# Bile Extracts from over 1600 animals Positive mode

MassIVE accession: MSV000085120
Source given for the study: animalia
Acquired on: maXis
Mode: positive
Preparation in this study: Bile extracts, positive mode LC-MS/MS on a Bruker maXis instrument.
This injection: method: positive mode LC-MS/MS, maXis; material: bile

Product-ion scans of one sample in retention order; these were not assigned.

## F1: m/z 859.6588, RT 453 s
120.0835 26
138.0585 6
146.9865 7
166.0874 100
167.0933 9
184.0744 26
186.0781 7
204.0886 12
339.2234 6
430.3336 15
431.3336 5
452.3106 5
474.2950 7
675.5345 4

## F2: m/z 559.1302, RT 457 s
161.1405 5
176.0685 3
223.0662 7
225.0409 10
226.0451 5
227.0390 7
288.0172 4
299.0787 4
300.0606 4
303.0545 4
355.0683 3
358.0657 4
556.4185 4
559.1305 100

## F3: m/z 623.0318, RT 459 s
287.9486 7
331.9541 11
351.9635 8
393.9703 19
413.9729 11
415.9711 19
455.9934 16
475.9946 19
477.9818 22
478.9909 7
540.0071 94
541.0118 10
558.0161 32
623.0281 100

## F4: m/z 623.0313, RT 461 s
290.9240 10
331.9536 13
349.9693 10
351.9570 13
393.9669 31
413.9765 13
415.9696 19
455.9879 27
457.9861 14
475.9983 22
477.9879 42
540.0072 100
558.0176 39
623.0327 75

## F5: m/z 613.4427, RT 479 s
195.1001 5
235.1298 4
275.1530 5
317.2065 10
329.2426 34
330.2462 8
333.2036 33
334.2088 7
335.2194 49
336.2221 8
337.2278 3
357.2056 4
611.4291 6
613.4420 100

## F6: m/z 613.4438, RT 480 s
195.1039 13
235.1327 14
275.1662 8
317.2042 16
319.2229 8
329.2401 43
330.2357 7
333.2042 61
334.2020 11
335.2149 30
337.2259 8
610.4205 8
611.4181 10
613.4412 100

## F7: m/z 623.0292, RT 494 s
289.9504 10
290.9228 9
331.9510 9
351.9492 8
393.9673 24
413.9724 15
415.9737 13
455.9866 15
475.9905 22
477.9879 53
540.0062 100
541.0013 14
558.0203 37
623.0344 85

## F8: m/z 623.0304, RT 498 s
331.9529 12
351.9603 15
373.9594 10
393.9576 21
395.9575 8
413.9790 25
415.9670 10
455.9803 27
475.9882 18
477.9849 44
540.0077 100
557.9575 8
558.0189 39
623.0324 98

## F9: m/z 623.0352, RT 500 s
287.9481 10
329.9612 12
351.9543 16
373.9626 10
393.9693 28
413.9701 15
415.9745 25
455.9785 21
475.9900 19
477.9871 42
540.0035 100
540.9918 13
558.0172 43
623.0292 79

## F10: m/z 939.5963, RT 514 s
167.9703 1
184.0740 3
289.9967 1
290.0422 1
305.9774 2
471.2413 1
528.3087 1
661.4195 1
662.4138 1
695.3074 1
804.5424 2
855.6793 1
937.5796 4
939.5984 100

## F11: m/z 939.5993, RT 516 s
121.1085 2
146.9846 9
184.0720 5
228.0813 3
305.9738 3
622.4958 2
745.4537 3
804.5339 3
806.5380 2
855.6179 3
936.5759 2
937.5853 6
937.6668 4
939.5940 100

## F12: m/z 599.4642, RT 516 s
171.1139 8
210.1985 9
301.2146 20
311.2942 13
312.3214 10
317.1903 6
319.1794 16
319.2195 68
320.2289 19
321.2359 32
596.4866 6
597.4549 8
597.6096 9
599.4634 100

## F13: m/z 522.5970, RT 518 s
107.0469 3
132.9956 3
148.0060 12
184.0694 4
184.8959 4
254.2937 4
265.2715 3
268.2462 3
268.2880 4
270.2817 3
270.3139 10
296.3339 9
298.3497 8
522.5944 100

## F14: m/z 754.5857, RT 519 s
164.0096 8
184.0754 100
259.2474 6
276.2680 44
277.2646 8
280.2670 21
281.2565 5
294.2816 10
327.2731 5
376.3062 5
538.5002 13
556.5009 8
611.4940 5
612.5059 5

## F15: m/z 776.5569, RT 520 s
146.9846 6
173.1370 5
184.0748 100
185.0758 9
277.2198 8
337.2467 6
357.2029 5
462.2684 9
463.2859 5
464.2739 7
595.4749 7
596.4676 6
639.5409 7
776.5623 87

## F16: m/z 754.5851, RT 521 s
121.1073 4
146.9783 4
184.0761 100
185.0773 4
276.2715 24
277.2745 6
280.2634 15
294.2762 5
376.3102 6
538.5055 4
539.5005 4
556.5111 5
611.5038 5
611.5311 5

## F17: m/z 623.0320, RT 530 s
331.9554 22
343.2179 12
351.9646 20
393.9732 32
413.9669 12
415.9753 20
455.9885 27
475.9904 18
477.9882 38
540.0036 100
558.0107 33
619.4821 12
620.4941 15
623.0284 74

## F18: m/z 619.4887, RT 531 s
331.9530 14
335.2192 17
339.1887 12
393.9671 27
413.9706 22
415.9563 12
455.9891 20
475.9959 29
477.9946 41
540.0067 100
541.0144 20
558.0176 50
617.4825 20
619.4902 78

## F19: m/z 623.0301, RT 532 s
289.9461 12
331.9536 13
341.2090 27
393.9716 29
413.9772 23
415.9564 13
455.9878 21
475.9945 28
477.9839 41
540.0033 87
540.9955 16
558.0167 35
620.4778 15
623.0320 100

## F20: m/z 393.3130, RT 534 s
173.1004 12
183.1188 7
199.1099 7
224.1523 9
225.1554 6
241.1630 11
251.1832 9
253.1613 18
254.1687 7
267.1730 7
268.1798 100
269.1860 21
270.1956 9
393.3127 38

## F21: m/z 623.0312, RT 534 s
289.9428 27
331.9490 17
351.9654 20
353.9559 17
393.9720 25
413.9775 27
415.9558 18
455.9812 20
475.9973 34
477.9944 52
540.0046 100
558.0156 35
620.5007 16
623.0289 90

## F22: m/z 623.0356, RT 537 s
331.9572 13
340.3529 13
393.9400 12
393.9749 26
413.9749 12
415.9785 22
455.9858 24
475.9914 34
477.9853 40
540.0093 99
541.0001 19
557.9695 14
558.0172 32
623.0344 100

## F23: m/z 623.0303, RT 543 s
269.9433 10
343.2212 11
349.9630 13
393.9683 23
413.9801 17
415.9813 15
455.9848 25
475.9960 28
477.9935 26
540.0122 85
540.9880 12
558.0130 20
621.4709 16
623.0266 100

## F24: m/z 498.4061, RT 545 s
120.0860 5
158.9678 10
184.8965 4
191.1008 6
192.1016 4
202.1663 6
226.9231 4
226.9620 6
298.2002 3
364.7909 3
470.4139 15
471.4007 3
498.4023 100

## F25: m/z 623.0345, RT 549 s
204.9697 13
287.9520 14
289.9477 12
331.9518 13
341.2046 15
349.9679 14
393.9738 27
455.9949 19
475.9559 13
476.0010 30
477.9821 35
540.0076 100
558.0107 26
623.0321 81

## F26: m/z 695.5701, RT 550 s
161.1314 7
178.9054 4
207.2094 5
215.1834 5
325.1960 11
327.2270 100
328.2293 28
329.2792 5
369.3471 10
381.2998 5
413.3127 5
414.2935 4
693.4717 7
695.5729 57

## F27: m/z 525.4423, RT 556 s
270.2490 4
457.3580 3
522.5956 5
523.5204 3
523.6049 6
525.4456 100

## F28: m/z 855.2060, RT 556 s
168.0595 4
184.0744 5
299.0586 9
301.0276 5
355.0612 6
357.0677 5
372.1018 5
788.5130 9
789.4794 5
795.5102 6
851.6937 4
852.6658 5
853.6624 5
855.2098 100

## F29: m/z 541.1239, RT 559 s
252.2667 16
256.2434 4
264.2692 100
265.2684 29
266.2792 5
282.2782 16
283.2802 7
284.2776 5
311.2853 5
541.1270 15

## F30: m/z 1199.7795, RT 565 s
840.5662 4
1197.7268 3
1197.7722 4
1199.7754 100
